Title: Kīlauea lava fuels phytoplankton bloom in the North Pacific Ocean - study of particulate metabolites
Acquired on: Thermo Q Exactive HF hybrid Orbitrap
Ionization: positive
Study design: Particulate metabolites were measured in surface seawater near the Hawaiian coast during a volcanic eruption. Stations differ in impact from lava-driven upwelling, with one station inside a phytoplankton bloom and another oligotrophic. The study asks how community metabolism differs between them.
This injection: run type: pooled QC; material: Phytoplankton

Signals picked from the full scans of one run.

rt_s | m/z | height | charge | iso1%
658 | 91.0548 | 6.1e5 | 1 | 8
658 | 358.2015 | 2.6e5 | 1 | 23
658 | 190.0500 | 2.6e5 | 1 | 10
658 | 335.1255 | 2.4e5 | 1 | 20
658 | 205.0860 | 1.9e5 | 1 | 17
658 | 343.0968 | 7.0e4 | - | -
658 | 397.0962 | 4.7e4 | - | -
658 | 121.0286 | 4.5e4 | - | -
658 | 217.0754 | 3.4e4 | - | -
658 | 90.0089 | 5.2e4 | - | -
658 | 335.8599 | 4.3e4 | - | -
658 | 330.1701 | 4.3e4 | - | -
658 | 282.8568 | 3.8e4 | - | -
658 | 330.3368 | 7.0e4 | - | -
658 | 438.3793 | 6.1e4 | - | -
658 | 237.0201 | 5.2e4 | - | -
658 | 519.2197 | 4.8e4 | - | -
658 | 200.9907 | 4.5e4 | - | -
659 | 222.5789 | 6.2e4 | - | -
659 | 115.0592 | 3.6e4 | - | -
659 | 394.8275 | 3.4e4 | - | -
660 | 394.3530 | 8.9e4 | - | -
660 | 554.2569 | 6.3e4 | - | -
660 | 383.8388 | 3.3e4 | - | -
660 | 102.0411 | 8.9e4 | - | -
660 | 144.9935 | 4.2e4 | - | -
660 | 355.2820 | 4.4e4 | - | -
661 | 350.3267 | 7.0e4 | - | -
661 | 169.0088 | 5.6e4 | - | -
661 | 112.5193 | 3.7e4 | - | -
661 | 133.0328 | 3.8e4 | - | -
662 | 209.0768 | 8.5e4 | - | -
662 | 494.8118 | 5.4e4 | - | -
662 | 90.0083 | 4.2e4 | - | -
662 | 200.9911 | 4.0e4 | - | -
662 | 303.8839 | 1.2e5 | - | -
662 | 170.4693 | 8.3e4 | - | -
662 | 131.0351 | 7.6e4 | - | -
662 | 99.0142 | 6.7e4 | - | -
662 | 216.9825 | 3.6e4 | - | -
662 | 535.8387 | 4.9e4 | - | -
663 | 188.5634 | 1.4e5 | - | -
663 | 102.0917 | 7.8e4 | - | -
663 | 222.5775 | 6.3e4 | - | -
663 | 90.0087 | 4.5e4 | - | -
663 | 112.9671 | 3.8e4 | - | -
664 | 95.0496 | 1.1e5 | - | -
664 | 165.0678 | 1.7e5 | - | -
664 | 133.0329 | 3.9e4 | - | -
664 | 115.9644 | 3.4e4 | - | -
664 | 224.0118 | 5.2e5 | 1 | 8
664 | 244.9574 | 3.4e5 | - | -
664 | 108.0232 | 2.2e5 | - | -
664 | 184.9856 | 1.8e5 | - | -
664 | 194.0216 | 1.7e5 | - | -
664 | 178.9908 | 1.7e5 | - | -
664 | 246.9545 | 1.6e5 | - | -
664 | 185.9647 | 1.5e5 | - | -
664 | 285.9839 | 1.2e5 | - | -
664 | 166.9909 | 1.1e5 | - | -
664 | 254.9862 | 1.1e5 | - | -
664 | 330.3367 | 1.0e5 | - | -
664 | 111.5195 | 9.9e4 | - | -
664 | 226.9912 | 9.4e4 | - | -
664 | 196.5497 | 8.6e4 | - | -
664 | 150.9959 | 8.6e4 | - | -
664 | 287.9810 | 7.9e4 | - | -
664 | 133.5301 | 7.3e4 | - | -
664 | 183.9858 | 6.9e4 | - | -
664 | 216.9831 | 5.9e4 | - | -
664 | 173.9596 | 5.9e4 | - | -
664 | 124.9565 | 5.3e4 | - | -
664 | 337.8570 | 5.1e4 | - | -
664 | 173.9568 | 4.4e4 | - | -
664 | 203.9309 | 4.2e4 | - | -
664 | 174.9990 | 3.9e4 | - | -
664 | 144.9958 | 3.8e4 | - | -
664 | 102.0426 | 5.0e4 | - | -
664 | 111.5380 | 4.9e4 | - | -
664 | 291.9333 | 4.1e4 | - | -
664 | 221.9939 | 3.4e4 | - | -
665 | 124.0413 | 1.3e5 | - | -
665 | 246.9545 | 1.1e5 | - | -
665 | 222.5787 | 7.1e4 | - | -
666 | 131.0351 | 7.2e4 | - | -
666 | 169.0087 | 5.5e4 | - | -
666 | 309.9079 | 1.1e5 | - | -
666 | 95.0496 | 1.1e5 | - | -
667 | 144.9687 | 3.9e4 | - | -
667 | 222.5804 | 5.1e4 | - | -
667 | 146.5187 | 4.6e4 | - | -
668 | 90.0087 | 7.8e4 | - | -
668 | 110.5207 | 5.0e5 | - | -
668 | 138.9954 | 4.8e5 | - | -
668 | 174.9534 | 4.2e5 | - | -
668 | 205.0172 | 3.9e5 | 1 | 9
668 | 110.5190 | 3.0e5 | - | -
668 | 155.9907 | 2.4e5 | 1 | 19
668 | 246.9544 | 2.0e5 | - | -
668 | 141.9835 | 1.9e5 | - | -
668 | 323.8833 | 1.6e5 | - | -
668 | 211.9876 | 1.4e5 | - | -
668 | 180.0219 | 1.4e5 | - | -
668 | 226.9912 | 9.0e4 | - | -
668 | 117.0281 | 8.8e4 | - | -
668 | 170.9610 | 8.2e4 | - | -
668 | 170.4693 | 8.0e4 | - | -
668 | 214.9832 | 7.8e4 | - | -
668 | 102.0917 | 6.4e4 | - | -
668 | 340.8155 | 5.7e4 | - | -
668 | 122.5565 | 5.2e4 | - | -
668 | 163.9907 | 4.9e4 | - | -
668 | 312.9431 | 3.7e4 | - | -
668 | 137.0000 | 3.7e4 | - | -
668 | 302.9142 | 3.6e4 | - | -
668 | 225.0151 | 3.5e4 | - | -
668 | 186.9301 | 3.5e4 | - | -
668 | 171.9595 | 3.4e4 | - | -
668 | 152.9950 | 6.9e5 | 1 | 5
668 | 244.9574 | 3.2e5 | - | -
668 | 325.8801 | 1.4e5 | - | -
668 | 132.0353 | 1.2e5 | - | -
668 | 109.5244 | 1.2e5 | - | -
668 | 131.0351 | 1.1e5 | - | -
668 | 97.5148 | 8.2e4 | - | -
668 | 140.9513 | 7.4e4 | - | -
668 | 155.9873 | 7.3e4 | - | -
668 | 197.0173 | 5.9e4 | - | -
668 | 228.9332 | 5.2e4 | - | -
668 | 129.5358 | 4.7e4 | - | -
668 | 149.9880 | 4.2e4 | - | -
668 | 184.9331 | 4.2e4 | - | -
668 | 97.9692 | 4.0e4 | - | -
668 | 217.9805 | 3.7e4 | - | -
668 | 181.9778 | 3.4e4 | - | -
668 | 248.9515 | 3.3e4 | - | -
669 | 203.9308 | 5.4e4 | - | -
669 | 262.9681 | 3.8e4 | - | -
669 | 129.5551 | 7.7e4 | - | -
669 | 131.9299 | 4.7e4 | - | -
670 | 95.0496 | 8.7e4 | - | -
670 | 319.1905 | 3.5e4 | - | -
670 | 169.0087 | 5.4e4 | - | -
670 | 146.0205 | 5.3e4 | - | -
670 | 173.9572 | 3.9e4 | - | -
670 | 339.8543 | 3.5e4 | - | -
671 | 110.0116 | 3.9e4 | - | -
672 | 342.8124 | 7.6e4 | - | -
673 | 169.0087 | 5.3e4 | - | -
673 | 166.0645 | 1.7e5 | - | -
673 | 131.0349 | 7.2e4 | - | -
673 | 110.0127 | 5.7e4 | - | -
673 | 95.0444 | 3.6e5 | - | -
673 | 165.0703 | 8.4e4 | - | -
674 | 299.2582 | 7.5e4 | - | -
674 | 95.5460 | 4.1e4 | - | -
674 | 217.9787 | 6.9e4 | - | -
674 | 113.5177 | 6.3e4 | - | -
674 | 110.0281 | 5.2e4 | - | -
674 | 168.9987 | 4.7e4 | - | -
674 | 115.5574 | 4.2e4 | - | -
674 | 130.0350 | 4.2e4 | - | -
674 | 219.9760 | 3.9e4 | - | -
675 | 109.5220 | 7.6e5 | - | -
675 | 111.5222 | 2.0e5 | - | -
675 | 112.5198 | 7.2e4 | - | -
675 | 186.9811 | 6.4e4 | - | -
675 | 133.0329 | 5.7e4 | - | -
675 | 216.9831 | 4.4e4 | - | -
675 | 262.9681 | 3.8e4 | - | -
675 | 106.0292 | 7.8e4 | - | -
675 | 114.0174 | 4.1e4 | - | -
675 | 181.0145 | 4.1e5 | - | -
675 | 167.9986 | 3.9e5 | - | -
675 | 244.9575 | 3.1e5 | - | -
675 | 153.9934 | 3.0e5 | - | -
675 | 94.5460 | 2.9e5 | - | -
675 | 182.0330 | 2.6e5 | - | -
675 | 141.9836 | 2.4e5 | - | -
675 | 226.0122 | 1.2e5 | - | -
675 | 113.0171 | 1.1e5 | - | -
675 | 212.9860 | 1.1e5 | - | -
675 | 90.5074 | 9.7e4 | - | -
675 | 111.5195 | 9.4e4 | - | -
675 | 195.0201 | 8.8e4 | - | -
675 | 192.0224 | 7.1e4 | - | -
675 | 131.0352 | 7.0e4 | - | -
675 | 209.0131 | 4.5e4 | - | -
675 | 194.0595 | 4.2e4 | - | -
675 | 264.9648 | 3.9e4 | - | -
675 | 228.0076 | 3.9e4 | - | -
676 | 132.5314 | 5.7e5 | - | -
676 | 192.0618 | 2.4e5 | - | -
676 | 108.0232 | 2.3e5 | - | -
676 | 246.9546 | 2.2e5 | - | -
676 | 198.0172 | 1.4e5 | - | -
676 | 185.9648 | 1.2e5 | - | -
676 | 226.9912 | 1.1e5 | - | -
676 | 285.9840 | 1.1e5 | - | -
676 | 254.9862 | 1.0e5 | - | -
